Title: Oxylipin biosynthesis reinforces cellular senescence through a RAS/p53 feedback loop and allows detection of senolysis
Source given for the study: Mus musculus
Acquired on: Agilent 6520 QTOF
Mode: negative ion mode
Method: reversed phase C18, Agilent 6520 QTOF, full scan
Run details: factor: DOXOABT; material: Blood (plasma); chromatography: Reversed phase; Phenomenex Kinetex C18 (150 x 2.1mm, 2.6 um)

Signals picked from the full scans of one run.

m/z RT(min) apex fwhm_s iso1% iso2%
226.978 4.80 1.2e3 55 - -
173.015 4.87 1.3e3 13 - -
1055.946 4.89 1.5e3 79 - -
114.990 5.75 1.4e3 6 - -
256.236 5.76 2.9e3 96 - -
249.962 5.78 1.4e3 5 - -
249.964 5.93 1.4e3 7 - -
281.249 6.12 1.2e3 10 - -
249.964 6.51 2.1e3 26 - -
1112.984 6.81 1.2e3 63 - -
176.988 6.86 1.4e3 13 - -
117.055 6.98 2.5e3 18 - -
792.859 7.23 1.6e3 18 - -
173.015 7.30 1.3e3 15 - -
249.963 7.36 2.1e3 92 - -
281.246 7.43 1.3e3 7 - -
176.987 7.57 1.2e3 11 - -
156.982 7.85 1.2e3 12 - -
117.056 7.99 2.7e3 15 - -
121.030 8.05 2.2e3 69 - -
194.988 8.44 3.0e3 18 - -
249.964 8.68 1.8e3 87 - -
792.861 8.69 1.2e3 21 - -
136.049 8.79 1.2e3 8 - -
521.913 8.85 1.3e3 23 - -
656.887 9.05 2.5e3 8 - -
108.022 9.17 3.0e3 8 - -
176.988 9.33 1.4e3 9 - -
171.102 9.45 1.5e3 19 - -
249.963 9.49 1.8e3 37 - -
284.265 9.52 2.4e3 14 - -
177.129 9.52 1.2e3 7 - -
173.012 9.77 1.2e3 18 - -
339.159 9.80 3.0e3 5 - -
125.097 9.80 2.4e3 8 - -
117.057 9.86 2.1e3 10 - -
281.248 9.86 1.5e3 32 - -
114.990 9.94 1.4e3 115 - -
362.940 10.23 1.2e3 10 - -
249.963 10.24 2.0e3 121 22 -
